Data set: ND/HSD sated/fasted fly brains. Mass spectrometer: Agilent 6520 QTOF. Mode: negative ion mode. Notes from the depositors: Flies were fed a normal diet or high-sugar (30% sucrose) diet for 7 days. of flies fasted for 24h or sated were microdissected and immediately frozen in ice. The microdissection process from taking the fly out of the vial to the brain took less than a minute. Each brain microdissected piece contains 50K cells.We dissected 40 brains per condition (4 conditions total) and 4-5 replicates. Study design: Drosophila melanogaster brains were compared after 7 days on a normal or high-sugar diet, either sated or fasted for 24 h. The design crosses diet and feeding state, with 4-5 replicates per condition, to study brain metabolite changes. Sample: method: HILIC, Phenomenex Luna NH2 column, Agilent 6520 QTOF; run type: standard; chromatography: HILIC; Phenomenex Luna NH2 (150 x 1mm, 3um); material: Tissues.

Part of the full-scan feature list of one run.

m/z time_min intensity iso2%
849.078 24.10 1.2e3 -
525.016 24.10 1.1e3 -
412.532 24.10 1.1e3 -
393.541 24.10 1.0e3 -
491.539 24.12 1.7e3 -
461.523 24.12 1.4e3 -
474.030 24.12 1.4e3 -
339.075 24.12 1.1e3 -
383.552 24.12 1.0e3 -
628.480 24.12 6.5e2 -
540.518 24.13 1.2e3 -
513.519 24.13 9.9e2 -
984.008 24.13 9.6e2 -
598.498 24.13 8.7e2 -
550.765 24.13 7.4e2 -
295.889 24.13 6.8e2 -
1062.015 24.13 6.8e2 -
700.798 24.15 1.8e3 -
638.017 24.15 9.8e2 -
292.087 24.15 7.7e2 -
312.984 24.15 6.6e2 -
381.909 24.15 6.5e2 -
639.780 24.17 1.2e3 -
604.813 24.17 7.4e2 -
622.822 24.18 1.7e3 -
431.832 24.18 8.1e2 -
522.002 24.18 7.7e2 -
384.966 24.18 7.3e2 -
762.773 24.18 6.7e2 -
492.800 24.18 6.4e2 -
560.806 24.20 1.6e3 -
621.827 24.20 1.2e3 -
638.026 24.20 9.3e2 -
544.847 24.20 9.3e2 -
786.041 24.20 8.5e2 -
782.028 24.20 6.5e2 -
702.794 24.20 6.5e2 -
865.739 24.20 6.4e2 -
372.865 24.22 1.7e3 -
354.857 24.22 1.6e3 -
759.770 24.22 1.1e3 -
558.063 24.22 8.2e2 -
742.758 24.22 7.2e2 -
576.822 24.22 6.8e2 -
360.970 24.22 6.4e2 -
339.896 24.23 1.4e3 -
155.061 24.23 1.3e3 -
554.816 24.23 1.2e3 -
285.045 24.23 1.1e3 -
379.906 24.23 1.1e3 -
537.807 24.23 9.8e2 -
372.967 24.23 8.8e2 -
597.821 24.23 8.6e2 -
1034.990 24.23 8.4e2 -
543.850 24.23 8.0e2 -
98.952 24.23 8.0e2 -
786.758 24.23 7.5e2 -
348.858 24.23 7.5e2 -
283.266 24.23 6.9e2 -
392.854 24.23 6.4e2 -
141.017 24.23 6.3e2 -
499.842 24.25 1.9e3 -
477.839 24.25 1.6e3 -
442.870 24.25 1.6e3 -
275.016 24.25 1.4e3 -
595.806 24.25 1.1e3 -
640.782 24.25 1.1e3 -
502.835 24.25 1.1e3 -
157.124 24.25 1.0e3 -
226.943 24.25 1.0e3 -
804.770 24.25 9.2e2 -
684.789 24.25 8.6e2 -
94.982 24.25 8.6e2 -
168.964 24.25 8.0e2 -
942.717 24.25 7.1e2 -
276.931 24.25 7.0e2 -
366.929 24.25 6.5e2 -
296.879 24.25 6.4e2 -
624.818 24.25 6.3e2 -
254.905 24.27 1.2e3 -
137.938 24.27 1.1e3 -
255.233 24.27 1.1e3 -
623.822 24.27 9.7e2 -
431.837 24.27 9.0e2 -
559.809 24.27 8.3e2 -
150.937 24.27 8.2e2 -
400.860 24.27 7.8e2 -
788.089 24.27 6.5e2 -
657.792 24.28 1.5e3 -
285.048 24.28 8.9e2 -
276.882 24.28 8.3e2 -
312.981 24.28 8.2e2 -
516.818 24.28 8.1e2 -
613.782 24.28 6.7e2 -
459.831 24.28 6.5e2 -
416.872 24.30 1.7e3 -
137.936 24.30 1.4e3 -
196.906 24.30 1.4e3 -
463.994 24.30 1.1e3 -
114.926 24.30 8.8e2 -
